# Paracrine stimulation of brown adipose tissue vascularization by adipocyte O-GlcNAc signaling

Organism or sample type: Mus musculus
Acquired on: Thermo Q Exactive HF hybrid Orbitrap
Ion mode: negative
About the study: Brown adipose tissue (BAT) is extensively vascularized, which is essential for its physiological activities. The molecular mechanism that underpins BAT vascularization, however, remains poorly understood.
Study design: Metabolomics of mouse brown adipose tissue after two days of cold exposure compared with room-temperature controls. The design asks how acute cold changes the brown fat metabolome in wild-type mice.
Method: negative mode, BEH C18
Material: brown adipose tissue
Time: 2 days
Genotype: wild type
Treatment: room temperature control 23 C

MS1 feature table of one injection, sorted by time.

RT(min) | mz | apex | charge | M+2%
0.05 | 75.0087 | 2.8e5 | - | -
0.07 | 124.0404 | 6.9e4 | - | -
0.09 | 75.0087 | 3.0e5 | - | -
0.09 | 145.0507 | 1.5e4 | - | -
0.10 | 179.0561 | 1.4e4 | - | -
0.11 | 101.0244 | 9.8e4 | - | -
0.11 | 161.0456 | 8.7e4 | - | -
0.14 | 122.0248 | 1.1e5 | - | -
0.15 | 146.9661 | 2.7e5 | - | -
0.15 | 75.0087 | 2.5e5 | - | -
0.15 | 101.0244 | 9.9e4 | - | -
0.16 | 179.0561 | 1.5e4 | - | -
0.17 | 75.0087 | 2.8e5 | - | -
0.19 | 145.0507 | 1.5e4 | - | -
0.20 | 88.9880 | 9.5e4 | - | -
0.21 | 112.9857 | 6.4e4 | - | -
0.21 | 88.9880 | 1.1e5 | - | -
0.23 | 75.0087 | 3.1e5 | - | -
0.26 | 130.9923 | 8.0e4 | - | -
0.27 | 146.9661 | 2.8e5 | - | -
0.27 | 122.0248 | 1.2e5 | - | -
0.28 | 101.0244 | 1.0e5 | - | -
0.29 | 88.9880 | 9.3e4 | - | -
0.29 | 75.0087 | 2.8e5 | - | -
0.31 | 145.0507 | 1.3e4 | 1 | -
0.32 | 130.9922 | 8.3e4 | - | -
0.33 | 75.0087 | 3.1e5 | - | -
0.33 | 88.9880 | 1.0e5 | - | -
0.33 | 105.0193 | 4.4e4 | - | -
0.34 | 87.0087 | 3.6e4 | - | -
0.38 | 145.0507 | 1.4e4 | - | -
0.39 | 126.9051 | 1.3e5 | - | -
0.39 | 112.9857 | 6.8e4 | - | -
0.40 | 88.9880 | 1.1e5 | - | -
0.41 | 122.0248 | 1.1e5 | - | -
0.42 | 124.0404 | 6.6e4 | - | -
0.42 | 145.0507 | 1.5e4 | - | -
0.44 | 146.9661 | 2.7e5 | - | -
0.47 | 88.9880 | 1.1e5 | - | -
0.47 | 130.9923 | 8.8e4 | - | -
0.47 | 105.0193 | 3.8e4 | - | -
0.50 | 105.0193 | 3.6e4 | - | -
0.51 | 146.9614 | 5.9e4 | - | -
0.53 | 75.0087 | 3.1e5 | - | -
0.53 | 172.9580 | 1.7e4 | - | -
0.54 | 308.0985 | 1.4e4 | - | -
0.55 | 111.0085 | 1.0e5 | - | -
0.56 | 96.9597 | 2.9e5 | - | -
0.56 | 497.0646 | 3.0e4 | - | -
0.56 | 264.9517 | 2.9e4 | - | -
0.57 | 332.0305 | 1.7e5 | - | -
0.57 | 579.0271 | 9.8e4 | - | -
0.57 | 399.0097 | 8.2e4 | - | -
0.57 | 84.7486 | 3.0e4 | - | -
0.57 | 159.0108 | 2.3e4 | - | -
0.57 | 293.0148 | 2.3e4 | - | -
0.57 | 358.0542 | 2.0e4 | - | -
0.58 | 274.0249 | 2.4e5 | - | -
0.58 | 261.0724 | 1.5e5 | - | -
0.58 | 247.0569 | 1.2e5 | - | -
0.58 | 282.9528 | 1.2e5 | - | -
0.58 | 243.0620 | 9.9e4 | - | -
0.58 | 288.9868 | 8.9e4 | - | -
0.58 | 349.0222 | 8.0e4 | - | -
0.58 | 196.9231 | 7.3e4 | - | -
0.58 | 273.0013 | 6.7e4 | - | -
0.58 | 191.0103 | 5.3e4 | - | -
0.58 | 229.0464 | 4.9e4 | - | -
0.58 | 166.9752 | 3.3e4 | - | -
0.58 | 332.1097 | 3.0e4 | - | -
0.58 | 289.9364 | 3.0e4 | - | -
0.58 | 289.0673 | 1.3e4 | - | -
0.59 | 195.9920 | 2.4e5 | - | -
0.59 | 387.0003 | 1.7e5 | - | -
0.59 | 184.9857 | 1.4e5 | - | -
0.59 | 266.9577 | 8.5e4 | - | -
0.59 | 535.0464 | 7.5e4 | - | -
0.59 | 154.9752 | 6.8e4 | - | -
0.59 | 133.0092 | 4.4e4 | - | -
0.59 | 375.1156 | 3.8e4 | - | -
0.59 | 497.1010 | 3.3e4 | - | -
0.60 | 549.0613 | 2.1e5 | - | -
0.60 | 326.9793 | 1.7e5 | - | -
0.60 | 116.9830 | 1.5e5 | - | -
0.60 | 393.0435 | 1.1e5 | - | -
0.60 | 204.9989 | 1.0e5 | - | -
0.60 | 429.0199 | 9.3e4 | - | -
0.60 | 316.0437 | 9.0e4 | - | -
0.60 | 629.1363 | 7.2e4 | - | -
0.60 | 451.0488 | 6.9e4 | - | -
0.60 | 212.9803 | 6.1e4 | - | -
0.60 | 271.9996 | 5.2e4 | - | -
0.60 | 293.9922 | 4.0e4 | - | -
0.60 | 210.9917 | 4.0e4 | - | -
0.60 | 208.0284 | 3.3e4 | - | -
0.60 | 303.0831 | 2.5e4 | - | -
0.60 | 346.0541 | 2.3e4 | - | -
0.61 | 178.9402 | 2.9e5 | - | -
0.61 | 489.0410 | 2.6e5 | - | -
0.61 | 230.0069 | 2.5e5 | - | -
0.61 | 219.0621 | 2.0e5 | - | -
0.61 | 319.0433 | 1.8e5 | - | -
0.61 | 231.0273 | 1.6e5 | - | -
0.61 | 213.0040 | 1.6e5 | - | -
0.61 | 112.9373 | 1.4e5 | - | -
0.61 | 138.9803 | 1.4e5 | - | -
0.61 | 533.0665 | 1.4e5 | - | -
0.61 | 462.0663 | 1.2e5 | - | -
0.61 | 387.0918 | 1.2e5 | - | -
0.61 | 186.9651 | 1.1e5 | - | -
0.61 | 189.0517 | 1.1e5 | - | -
0.61 | 190.0180 | 1.1e5 | - | -
0.61 | 72.9930 | 1.0e5 | - | -
0.61 | 230.9909 | 9.5e4 | - | -
0.61 | 80.9632 | 8.3e4 | - | -
0.61 | 154.9987 | 6.9e4 | - | -
0.61 | 97.9594 | 6.7e4 | - | -
0.61 | 330.0590 | 6.5e4 | - | -
0.61 | 286.0330 | 5.9e4 | - | -
0.62 | 260.0884 | 2.8e5 | - | -
0.62 | 174.0408 | 2.8e5 | - | -
0.62 | 233.0777 | 2.6e5 | - | -
0.62 | 185.0568 | 2.2e5 | - | -
0.62 | 201.0517 | 1.9e5 | - | -
0.62 | 368.0516 | 1.9e5 | - | -
0.62 | 398.0255 | 1.7e5 | - | -
0.62 | 246.0730 | 1.6e5 | - | -
0.62 | 171.0412 | 1.6e5 | - | -
0.62 | 402.9945 | 1.5e5 | - | -
0.62 | 144.0667 | 1.4e5 | - | -
0.62 | 344.0056 | 1.4e5 | - | -
0.62 | 170.0459 | 1.4e5 | - | -
0.62 | 208.9620 | 1.4e5 | - | -
0.62 | 224.0232 | 1.3e5 | - | -
0.62 | 258.7399 | 1.3e5 | - | -
0.62 | 274.1041 | 1.3e5 | - | -
0.62 | 371.0148 | 1.3e5 | - | -
0.62 | 306.0763 | 1.2e5 | - | -
0.62 | 217.0828 | 1.1e5 | - | -
0.62 | 268.9827 | 9.6e4 | - | -
0.62 | 163.0249 | 9.3e4 | - | -
0.62 | 118.9987 | 9.2e4 | - | -
0.62 | 265.9972 | 8.8e4 | - | -
0.62 | 302.9841 | 8.7e4 | - | -
0.62 | 182.0128 | 8.4e4 | - | -
0.62 | 333.5170 | 8.2e4 | - | -
0.62 | 308.9780 | 7.9e4 | - | -
0.62 | 207.0146 | 7.9e4 | - | -
0.62 | 307.0478 | 7.6e4 | - | -
0.62 | 271.1043 | 6.3e4 | - | -
0.62 | 242.1145 | 5.4e4 | - | -
0.62 | 535.0356 | 4.2e4 | - | -
0.63 | 387.1172 | 2.9e5 | - | -
0.63 | 314.0185 | 2.6e5 | - | -
0.63 | 199.8050 | 2.4e5 | - | -
0.63 | 117.0194 | 2.3e5 | - | -
0.63 | 263.0169 | 1.9e5 | - | -
0.63 | 160.8422 | 1.9e5 | - | -
0.63 | 260.1248 | 1.9e5 | - | -
0.63 | 523.0755 | 1.8e5 | - | -
0.63 | 274.1404 | 1.7e5 | - | -
0.63 | 243.0273 | 1.5e5 | - | -
0.63 | 145.0143 | 1.5e5 | - | -
0.63 | 103.0037 | 1.4e5 | - | -
0.63 | 220.0323 | 1.3e5 | - | -
0.63 | 247.0933 | 1.3e5 | - | -
0.63 | 253.0498 | 1.1e5 | - | -
0.63 | 243.0983 | 1.1e5 | - | -
0.63 | 365.0531 | 1.0e5 | - | -
0.63 | 304.1148 | 1.0e5 | - | -
0.63 | 209.0302 | 9.1e4 | - | -
0.63 | 200.0563 | 8.9e4 | - | -
0.63 | 73.0294 | 8.8e4 | - | -
0.63 | 251.0518 | 8.0e4 | - | -
0.63 | 239.0341 | 6.6e4 | - | -
0.63 | 299.0044 | 6.2e4 | - | -
0.63 | 298.0236 | 4.5e4 | - | -
0.63 | 348.9964 | 4.3e4 | - | -
0.64 | 354.0264 | 3.0e5 | - | -
0.64 | 444.9757 | 2.7e5 | - | -
0.64 | 312.0253 | 2.6e5 | - | -
0.64 | 283.0602 | 2.6e5 | - | -
0.64 | 106.9808 | 2.3e5 | - | -
0.64 | 339.0737 | 1.9e5 | - | -
0.64 | 223.9800 | 1.7e5 | - | -
0.64 | 94.9809 | 1.7e5 | - | -
0.64 | 162.8392 | 1.4e5 | - | -
0.64 | 251.0782 | 1.3e5 | - | -
0.64 | 161.0568 | 1.2e5 | - | -
0.64 | 136.8917 | 6.8e4 | - | -
0.64 | 533.1045 | 6.0e4 | - | -
0.64 | 141.0195 | 5.6e4 | - | -
0.64 | 339.0631 | 3.0e5 | - | -
0.64 | 277.0327 | 2.9e5 | - | -
0.64 | 479.0864 | 2.0e5 | - | -
0.64 | 181.0289 | 2.0e5 | - | -
0.64 | 447.0586 | 2.0e5 | - | -
0.64 | 140.9862 | 2.0e5 | - | -
0.64 | 300.0392 | 1.7e5 | - | -
0.64 | 127.0061 | 1.5e5 | - | -
0.64 | 114.0197 | 1.4e5 | - | -
0.64 | 82.9541 | 1.3e5 | - | -
0.64 | 243.0384 | 1.2e5 | - | -
0.64 | 79.9567 | 1.2e5 | - | -
0.64 | 501.0440 | 1.1e5 | - | -
0.64 | 123.6267 | 1.0e5 | - | -
0.64 | 191.1996 | 9.8e4 | - | -
0.64 | 394.1031 | 7.0e4 | - | -
0.64 | 81.9531 | 6.4e4 | - | -
0.65 | 185.0220 | 3.0e5 | - | -
0.65 | 198.0716 | 3.0e5 | - | -
0.65 | 316.0799 | 1.7e5 | - | -
0.65 | 124.3900 | 9.7e4 | - | -
0.65 | 232.0937 | 8.4e4 | - | -
0.65 | 109.0407 | 7.0e4 | - | -
0.65 | 161.0092 | 5.7e4 | - | -
0.65 | 83.0138 | 4.2e4 | - | -
0.65 | 254.0336 | 4.1e4 | - | -
0.66 | 272.9994 | 3.1e5 | - | -
0.66 | 298.0695 | 2.9e5 | - | -
0.66 | 277.0506 | 2.9e5 | - | -
0.66 | 174.0884 | 2.9e5 | - | -
0.66 | 197.9399 | 2.7e5 | - | -
0.66 | 94.9250 | 2.7e5 | - | -
0.66 | 186.0455 | 2.5e5 | - | -
0.66 | 259.9398 | 2.4e5 | - | -
0.66 | 304.0705 | 1.9e5 | - | -
0.66 | 175.0724 | 1.7e5 | - | -
0.66 | 375.1534 | 1.3e5 | - | -
0.66 | 156.9253 | 1.2e5 | - | -
0.66 | 216.9283 | 9.2e4 | - | -
0.66 | 272.0538 | 6.6e4 | - | -
0.67 | 176.0096 | 3.1e5 | - | -
0.67 | 141.9804 | 2.9e5 | - | -
0.67 | 251.0316 | 2.9e5 | - | -
0.67 | 143.0350 | 2.5e5 | - | -
0.67 | 164.0388 | 2.4e5 | - | -
0.67 | 116.0353 | 2.1e5 | - | -
0.67 | 161.9940 | 2.1e5 | - | -
0.67 | 199.0337 | 1.9e5 | - | -
0.67 | 370.0883 | 1.7e5 | - | -
0.67 | 325.1250 | 1.7e5 | - | -
0.67 | 282.0356 | 1.0e5 | - | -
0.67 | 202.0122 | 8.5e4 | - | -
0.67 | 168.0278 | 8.0e4 | - | -
0.67 | 159.0775 | 6.3e4 | - | -
0.68 | 149.0456 | 2.9e5 | - | -
0.68 | 190.0768 | 2.7e5 | - | -
0.68 | 494.0357 | 2.2e5 | - | -
0.68 | 250.0208 | 2.2e5 | - | -
0.68 | 131.0350 | 1.8e5 | - | -
0.68 | 190.0179 | 1.7e5 | - | -
0.68 | 391.0156 | 1.2e5 | - | -
0.68 | 176.0000 | 1.1e5 | - | -
0.68 | 257.0752 | 9.3e4 | - | -
0.68 | 229.0230 | 9.3e4 | - | -
0.68 | 327.0096 | 8.6e4 | - | -
0.68 | 93.0458 | 8.6e4 | - | -
0.68 | 151.0613 | 7.2e4 | - | -
0.68 | 214.0333 | 6.9e4 | - | -
0.68 | 155.0593 | 6.9e4 | - | -
0.68 | 177.0404 | 6.7e4 | - | -
0.68 | 207.9992 | 4.7e4 | - | -
0.69 | 98.0070 | 3.1e5 | - | -
0.69 | 334.0243 | 2.9e5 | - | -
0.69 | 145.0507 | 2.8e5 | - | -
0.69 | 259.9819 | 2.6e5 | - | -
0.69 | 142.9986 | 2.5e5 | - | -
0.69 | 426.0217 | 2.3e5 | - | -
0.69 | 504.9955 | 2.2e5 | - | -
0.69 | 684.1405 | 2.2e5 | - | -
0.69 | 173.0932 | 2.1e5 | - | -
0.69 | 296.1348 | 1.8e5 | - | -
0.69 | 256.9902 | 1.7e5 | - | -
0.69 | 404.9982 | 1.7e5 | - | -
0.69 | 171.0775 | 1.6e5 | - | -
0.69 | 99.0088 | 1.4e5 | - | -
0.69 | 452.0194 | 1.4e5 | - | -
0.69 | 231.0984 | 1.3e5 | - | -
0.69 | 257.1117 | 1.2e5 | - | -
0.69 | 324.9778 | 1.2e5 | - | -
0.69 | 281.0362 | 9.9e4 | - | -
0.69 | 282.0106 | 9.3e4 | - | -
0.69 | 236.9949 | 7.8e4 | - | -
0.69 | 365.9721 | 7.4e4 | - | -
0.70 | 520.9694 | 3.1e5 | - | -
0.70 | 193.0353 | 2.7e5 | - | -
0.70 | 222.0981 | 2.5e5 | - | -
0.70 | 311.0495 | 2.0e5 | - | -
0.70 | 349.9981 | 1.9e5 | - | -
0.70 | 468.9564 | 1.4e5 | - | -
0.70 | 542.9508 | 1.4e5 | - | -
0.70 | 536.9433 | 1.3e5 | - | -
0.70 | 417.9857 | 1.3e5 | - | -
0.70 | 372.1062 | 1.2e5 | - | -
0.70 | 395.9568 | 1.2e5 | - | -
0.70 | 340.9516 | 1.1e5 | - | -
0.70 | 142.0510 | 1.1e5 | - | -
0.70 | 402.0119 | 1.1e5 | - | -
0.70 | 110.0248 | 9.3e4 | - | -
0.70 | 288.0833 | 8.9e4 | - | -
0.70 | 250.0305 | 8.7e4 | - | -
0.70 | 700.1147 | 8.4e4 | - | -
0.70 | 112.9803 | 7.7e4 | - | -
0.70 | 327.0235 | 7.6e4 | - | -
0.70 | 467.9932 | 6.8e4 | - | -
0.70 | 379.0368 | 6.3e4 | - | -
0.70 | 433.9593 | 6.2e4 | - | -
0.70 | 142.0122 | 6.0e4 | - | -
0.70 | 236.0151 | 6.0e4 | - | -
0.71 | 238.9315 | 2.8e5 | - | -
0.71 | 335.0608 | 2.8e5 | - | -
0.71 | 343.9435 | 2.6e5 | - | -
0.71 | 254.9262 | 2.5e5 | - | -
0.71 | 254.9054 | 1.8e5 | - | -
0.71 | 320.0338 | 1.8e5 | - | -
0.71 | 118.9307 | 1.6e5 | - | -
0.71 | 170.9443 | 1.3e5 | - | -
0.71 | 92.0254 | 1.3e5 | - | -
0.71 | 180.9311 | 1.2e5 | - | -
0.71 | 292.9875 | 1.1e5 | - | -
0.71 | 193.9905 | 1.1e5 | - | -
0.71 | 336.0078 | 1.1e5 | - | -
0.71 | 351.0347 | 9.8e4 | - | -
0.71 | 403.9951 | 9.1e4 | - | -
0.71 | 240.9286 | 9.0e4 | - | -
0.71 | 179.0075 | 8.4e4 | - | -
0.71 | 232.9443 | 8.3e4 | - | -
0.71 | 322.9138 | 8.2e4 | - | -
0.71 | 136.0283 | 7.7e4 | - | -
0.71 | 256.9025 | 7.6e4 | - | -
0.71 | 390.8802 | 6.7e4 | - | -
0.71 | 419.9689 | 6.5e4 | - | -
0.71 | 324.8902 | 6.3e4 | - | -
0.71 | 307.9975 | 6.3e4 | - | -
0.71 | 322.0131 | 6.1e4 | - | -
0.71 | 403.0481 | 6.0e4 | - | -
0.71 | 186.9389 | 5.8e4 | - | -
0.71 | 187.9967 | 5.6e4 | - | -
0.71 | 395.0108 | 5.3e4 | - | -
0.71 | 357.0550 | 4.9e4 | - | -
0.71 | 471.9823 | 4.6e4 | - | -
0.71 | 176.0442 | 4.3e4 | - | -
0.71 | 419.0220 | 4.3e4 | - | -
0.71 | 374.9066 | 4.2e4 | - | -
0.72 | 327.9695 | 2.6e5 | - | -
0.72 | 264.0276 | 2.6e5 | 1 | -
0.72 | 270.9000 | 2.1e5 | - | -
0.72 | 411.9308 | 1.8e5 | - | -
0.72 | 322.8928 | 1.8e5 | - | -
0.72 | 306.9189 | 1.6e5 | - | -
0.72 | 338.8877 | 1.4e5 | - | -
0.72 | 275.9558 | 1.4e5 | - | -
0.72 | 316.0413 | 1.3e5 | - | -
0.72 | 334.0754 | 1.3e5 | - | -
0.72 | 359.9173 | 1.2e5 | - | -
0.72 | 349.0604 | 1.2e5 | - | -
0.72 | 308.9828 | 1.1e5 | - | -
0.72 | 338.8668 | 1.1e5 | - | -
0.72 | 354.8615 | 9.4e4 | - | -
0.72 | 286.8739 | 9.1e4 | - | -
0.72 | 495.8916 | 9.0e4 | - | -
0.72 | 152.0232 | 8.7e4 | - | -
0.72 | 479.9178 | 8.4e4 | - | -
0.72 | 308.9615 | 8.1e4 | - | -
0.72 | 218.9926 | 7.8e4 | - | -
0.72 | 238.0233 | 7.4e4 | - | -
0.72 | 287.0008 | 6.6e4 | - | -
0.72 | 406.8750 | 6.6e4 | - | -
0.72 | 563.8797 | 6.5e4 | - | -
0.72 | 474.8411 | 6.5e4 | - | -
0.72 | 268.0201 | 6.3e4 | - | -
0.72 | 234.9874 | 6.1e4 | - | -
0.72 | 448.9955 | 5.9e4 | - | -
0.72 | 458.8674 | 5.9e4 | - | -
0.72 | 422.8487 | 5.7e4 | - | -
0.72 | 558.8036 | 4.7e4 | - | -
0.72 | 579.8540 | 4.1e4 | - | -
0.72 | 511.8654 | 4.0e4 | - | -
0.72 | 353.9972 | 3.6e4 | - | -
0.72 | 392.9442 | 3.1e4 | - | -
0.72 | 281.0728 | 2.9e5 | - | -
0.72 | 452.9223 | 2.3e5 | - | -
0.72 | 254.0255 | 1.5e5 | - | -
0.72 | 224.9989 | 1.3e5 | - | -
0.72 | 427.9047 | 1.1e5 | - | -
0.72 | 520.9090 | 1.1e5 | - | -
0.72 | 293.0488 | 1.0e5 | - | -
0.72 | 290.0368 | 1.0e5 | - | -
0.72 | 332.0152 | 9.8e4 | - | -
0.72 | 324.9567 | 8.9e4 | - | -
0.72 | 240.0100 | 8.8e4 | - | -
0.72 | 224.0151 | 7.6e4 | - | -
0.72 | 672.8594 | 4.5e4 | - | -
0.72 | 302.9748 | 3.5e4 | - | -
0.72 | 456.8753 | 2.5e4 | - | -
0.73 | 636.8203 | 3.0e5 | 1 | 22
0.73 | 620.8467 | 2.6e5 | 1 | -
0.73 | 604.8711 | 1.4e5 | - | -
0.73 | 688.8348 | 1.0e5 | - | -
